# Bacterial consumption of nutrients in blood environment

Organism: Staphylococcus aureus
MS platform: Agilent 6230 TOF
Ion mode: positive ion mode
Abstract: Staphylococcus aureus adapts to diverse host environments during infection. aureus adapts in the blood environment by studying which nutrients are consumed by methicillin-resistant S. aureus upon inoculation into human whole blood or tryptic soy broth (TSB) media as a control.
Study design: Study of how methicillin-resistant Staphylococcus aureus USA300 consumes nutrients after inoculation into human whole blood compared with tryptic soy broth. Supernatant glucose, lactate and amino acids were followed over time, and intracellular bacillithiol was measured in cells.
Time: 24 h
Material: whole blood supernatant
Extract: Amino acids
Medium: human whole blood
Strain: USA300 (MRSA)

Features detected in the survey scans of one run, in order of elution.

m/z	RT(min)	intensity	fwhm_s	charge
512.418	4.76	8.2e3	37	-
329.161	4.76	7.0e3	8	-
467.119	4.76	6.9e3	9	-
313.056	4.78	3.2e4	13	-
349.178	4.78	1.1e4	41	-
413.308	4.78	1.0e4	16	-
360.981	4.78	9.2e3	165	-
80.948	4.78	7.2e3	80	-
178.126	4.80	2.5e4	69	-
218.072	4.80	2.0e4	9	-
196.093	4.80	1.1e4	9	-
269.030	4.81	3.6e4	12	-
190.023	4.81	3.2e4	8	-
1118.470	4.81	1.3e4	10	1
541.243	4.81	1.2e4	58	-
457.345	4.81	8.9e3	9	-
1096.497	4.81	8.9e3	8	-
236.137	4.81	7.7e3	9	-
318.224	4.81	6.5e3	12	-
440.233	4.83	2.1e4	30	-
215.069	4.83	1.9e4	13	-
399.191	4.83	1.1e4	35	-
232.088	4.83	9.4e3	8	-
533.397	4.83	9.3e3	29	-
475.106	4.83	6.6e3	32	-
228.194	4.83	6.5e3	12	-
65.019	4.85	3.7e4	107	-
217.105	4.85	3.0e4	174	-
225.140	4.85	1.3e4	12	-
229.146	4.85	8.8e3	18	-
161.034	4.85	8.5e3	16	-
356.292	4.85	7.5e3	19	-
430.165	4.85	6.6e3	31	-
198.120	4.85	6.3e3	15	-
406.335	4.86	2.4e4	104	1
605.145	4.86	1.5e4	12	-
92.071	4.86	1.3e4	159	-
141.090	4.86	1.0e4	89	-
169.093	4.86	1.0e4	80	-
176.140	4.86	9.3e3	8	-
249.155	4.86	7.9e3	20	-
882.365	4.86	7.0e3	20	-
377.197	4.86	6.6e3	7	-
197.120	4.88	2.9e4	98	-
299.044	4.88	1.9e4	10	-
399.249	4.88	1.2e4	12	-
319.237	4.88	7.1e3	9	-
824.307	4.88	6.9e3	82	-
425.213	4.88	6.3e3	14	-
538.399	4.90	2.9e4	47	-
212.144	4.90	2.0e4	31	-
155.055	4.90	1.8e4	88	-
376.181	4.90	1.4e4	13	-
429.374	4.90	1.3e4	9	-
422.303	4.90	9.8e3	43	-
148.122	4.90	9.8e3	7	-
418.047	4.90	6.9e3	47	-
540.433	4.90	6.4e3	9	-
82.034	4.91	3.5e4	106	-
428.376	4.91	3.4e4	12	-
133.136	4.91	2.6e4	27	-
448.344	4.91	2.3e4	13	1
111.064	4.91	2.0e4	115	-
90.091	4.91	1.6e4	139	-
429.320	4.91	1.5e4	54	-
521.179	4.91	1.4e4	12	-
204.128	4.91	1.4e4	46	-
478.324	4.91	8.5e3	9	-
279.154	4.91	6.7e3	9	-
449.244	4.93	2.6e4	33	-
81.988	4.93	1.6e4	119	-
368.429	4.93	1.3e4	14	-
151.087	4.93	1.0e4	14	-
543.166	4.93	7.8e3	8	-
255.106	4.93	7.6e3	8	-
441.241	4.93	7.3e3	16	-
381.203	4.93	6.7e3	43	-
450.357	4.95	9.8e3	5	-
327.013	4.95	9.1e3	8	-
463.212	4.95	8.5e3	5	-
185.155	4.95	7.9e3	11	-
433.210	4.95	7.8e3	7	-
722.504	4.95	7.5e3	180	-
575.485	4.95	7.2e3	24	-
305.028	4.96	2.6e4	12	-
136.127	4.96	1.1e4	101	-
427.258	4.96	1.1e4	49	-
408.310	4.96	1.1e4	8	-
408.364	4.96	9.0e3	8	-
250.180	4.96	9.0e3	30	-
279.216	4.96	7.5e3	16	-
555.369	4.96	7.3e3	21	-
365.184	4.96	6.4e3	27	-
300.292	4.98	2.9e4	12	1
411.051	4.98	1.3e4	12	-
476.327	4.98	1.1e4	9	-
465.236	4.98	8.3e3	9	-
421.245	4.98	7.9e3	10	-
565.365	4.98	7.8e3	113	-
388.260	4.98	7.7e3	99	-
